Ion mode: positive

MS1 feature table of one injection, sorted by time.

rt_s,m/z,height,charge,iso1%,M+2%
222,255.010,3.6e3,-,-,-
223,857.792,7.1e3,-,-,-
224,858.121,5.0e3,-,-,-
224,782.558,4.9e3,-,-,-
225,337.227,5.1e3,-,-,-
225,761.590,3.1e3,-,-,-
225,56.966,3.2e3,-,-,-
225,255.945,1.3e4,-,-,-
226,231.907,6.7e3,-,-,-
226,761.577,4.4e3,3,106,-
226,914.502,3.4e3,-,-,-
226,255.942,1.2e4,-,-,-
226,914.301,4.6e3,-,-,-
226,762.085,4.5e3,-,-,-
226,861.746,4.1e3,3,148,-
226,115.961,3.6e3,-,-,-
227,646.820,3.7e3,-,-,-
227,761.740,3.2e3,2,109,-
227,236.999,5.5e3,-,-,-
227,759.565,3.9e3,-,-,-
227,282.903,3.6e3,-,-,-
227,218.151,5.2e3,-,-,-
227,256.954,3.3e3,-,-,-
228,385.148,1.7e4,-,-,-
228,810.604,3.6e3,-,-,-
228,401.112,3.1e3,-,-,-
228,385.143,1.6e4,-,-,-
228,703.573,3.2e3,-,-,-
228,126.989,4.6e3,-,-,-
229,440.262,3.1e3,-,-,-
229,204.172,5.5e3,-,-,-
229,61.008,5.4e3,-,-,-
229,399.768,4.0e3,2,40,-
229,218.974,3.7e3,-,-,-
230,257.975,4.3e3,-,-,-
230,414.337,4.3e3,-,-,-
230,398.762,3.4e3,-,-,-
230,430.328,8.4e3,-,-,-
230,676.797,8.3e3,2,64,-
230,657.822,5.4e3,2,95,-
230,871.971,4.0e3,-,-,-
230,872.230,3.8e3,-,-,-
230,315.176,4.9e3,-,-,-
230,218.148,4.8e3,-,-,-
230,785.382,3.6e3,-,-,-
230,703.569,3.4e3,-,-,-
231,761.584,3.3e3,-,-,-
231,255.945,1.1e4,-,-,-
231,361.199,8.1e3,-,-,-
231,389.247,3.5e3,-,-,-
231,478.327,3.2e3,-,-,-
232,393.223,9.2e3,1,21,-
232,353.232,7.5e3,-,-,-
232,317.210,3.9e3,-,-,-
233,758.567,9.5e3,-,-,-
233,736.387,3.6e3,-,-,-
233,784.578,5.1e3,-,-,-
233,715.056,3.0e3,-,-,-
233,750.536,3.5e3,-,-,-
234,786.595,4.4e3,-,-,-
234,115.961,3.2e3,-,-,-
235,414.336,2.1e4,1,26,-
235,806.574,4.4e3,-,-,-
235,810.590,6.6e3,-,-,-
235,780.550,5.4e3,-,-,-
236,782.565,1.1e4,1,49,-
236,703.567,3.1e3,-,-,-
236,760.581,1.3e4,1,45,-
236,883.472,6.5e3,-,-,-
236,736.701,4.2e3,-,-,-
236,950.170,3.4e3,-,-,-
236,983.925,3.6e3,-,-,-
237,786.604,6.6e3,1,55,-
237,830.557,3.3e3,-,-,-
237,811.607,3.1e3,-,-,-
237,236.999,4.3e3,-,-,-
237,808.582,4.7e3,-,-,-
237,806.559,3.4e3,-,-,-
237,832.211,3.3e3,-,-,-
238,883.537,9.0e3,-,-,-
238,831.682,7.9e3,-,-,-
238,784.584,6.3e3,-,-,-
238,948.813,3.7e3,-,-,-
238,890.999,1.6e4,-,-,-
238,946.566,1.5e4,-,-,-
238,883.220,4.5e3,-,-,-
239,946.621,9.7e3,-,-,-
239,942.371,8.2e3,-,-,-
239,799.426,5.3e3,-,-,-
239,690.370,4.8e3,-,-,-
239,739.962,4.6e3,3,68,-
239,850.397,4.0e3,-,-,-
239,707.041,3.3e3,-,-,-
239,946.695,8.7e3,-,-,-
239,942.100,7.6e3,-,-,-
239,740.077,4.7e3,-,-,-
239,788.631,3.3e3,-,-,-
239,810.598,6.0e3,-,-,-
240,842.503,6.6e3,-,-,-
240,831.446,6.6e3,-,-,-
240,844.542,3.4e3,-,-,-
241,948.881,3.9e3,-,-,-
241,273.956,9.6e3,-,-,-
241,231.907,7.7e3,-,-,-
241,836.018,1.6e4,-,-,-
241,724.527,3.6e3,-,-,-
242,784.574,3.9e3,-,-,-
242,810.590,5.7e3,-,-,-
242,832.462,4.3e3,-,-,-
242,787.604,3.9e3,-,-,-
242,751.546,3.1e3,-,-,-
243,992.713,1.2e4,-,-,-
243,797.372,1.1e4,-,-,-
243,761.589,5.1e3,-,-,-
243,942.370,4.1e3,-,-,-
243,881.349,3.4e3,-,-,-
243,512.197,4.9e3,-,-,-
243,811.599,3.9e3,-,-,-
243,843.456,4.7e3,-,-,-
244,946.567,6.6e3,-,-,-
244,810.601,6.2e3,-,-,-
245,946.375,8.1e3,-,-,-
245,756.841,4.6e3,-,-,-
245,780.557,3.4e3,-,-,-
245,782.559,7.6e3,-,-,-
246,885.597,1.8e4,-,-,-
246,721.246,1.0e4,-,-,-
246,992.642,5.4e3,-,-,-
247,688.641,6.0e3,-,-,-
247,857.478,3.9e3,-,-,-
247,842.376,3.2e3,-,-,-
248,296.117,6.4e3,-,-,-
248,783.271,4.0e3,-,-,-
248,299.110,6.2e3,-,-,-
248,366.138,5.7e3,-,-,-
248,934.012,5.4e3,-,-,-
248,512.199,4.8e3,-,-,-
248,988.761,1.1e4,-,-,-
248,934.373,7.1e3,-,-,-
248,797.271,6.8e3,-,-,-
248,992.293,4.8e3,-,-,-
248,884.843,4.0e3,-,-,-
249,757.402,7.0e3,-,-,-
249,890.651,4.6e3,-,-,-
250,811.603,3.3e3,-,-,-
250,750.546,3.1e3,-,-,-
250,375.236,4.9e3,-,-,-
251,758.561,4.7e3,-,-,-
251,272.936,5.8e3,-,-,-
252,393.223,4.8e3,-,-,-
252,783.565,3.3e3,-,-,-
252,213.146,3.9e3,-,-,-
253,942.459,7.2e3,-,-,-
253,487.156,4.4e3,-,-,-
253,357.137,4.2e3,-,-,-
253,942.213,5.2e3,2,92,-
253,493.163,3.4e3,-,-,-
253,261.107,5.0e3,-,-,-
253,761.758,3.1e3,-,-,-
254,797.062,6.8e3,-,-,-
254,272.933,6.1e3,-,-,-
254,226.182,5.4e3,-,-,-
254,307.181,3.5e3,-,-,-
254,782.575,3.3e3,-,-,-
255,950.068,3.0e3,-,-,-
256,356.077,3.3e3,-,-,-
256,290.073,8.8e3,-,-,-
256,786.420,5.8e3,-,-,-
257,479.144,2.0e4,1,20,106
257,929.037,1.1e4,-,-,-
257,851.870,1.0e4,-,-,-
257,929.221,9.2e3,-,-,-
257,217.578,5.0e3,-,-,-
257,206.069,5.0e3,-,-,-
257,439.131,4.9e3,-,-,-
257,292.073,4.0e3,-,-,-
257,934.326,3.5e3,-,-,-
257,202.216,8.1e3,-,-,-
258,218.151,4.0e3,-,-,-
259,237.002,4.8e3,-,-,-
259,353.228,8.7e3,1,20,-
259,841.333,4.0e3,-,-,-
259,369.195,3.5e3,-,-,-
259,163.074,3.4e3,-,-,-
261,199.184,9.8e3,-,-,-
261,262.239,1.1e4,-,-,-
261,279.092,8.4e3,-,-,-
261,272.936,6.3e3,-,-,-
261,282.903,3.4e3,-,-,-
261,841.450,3.2e3,-,-,-
262,279.096,8.5e3,-,-,-
262,255.945,9.8e3,-,-,-
262,257.975,3.4e3,-,-,-
263,255.942,9.9e3,-,-,-
263,794.431,3.2e3,-,-,-
263,237.002,5.0e3,-,-,-
264,163.075,5.1e3,-,-,-
264,245.135,4.6e3,-,-,-
264,323.080,3.6e3,-,-,-
264,231.907,6.5e3,-,-,-
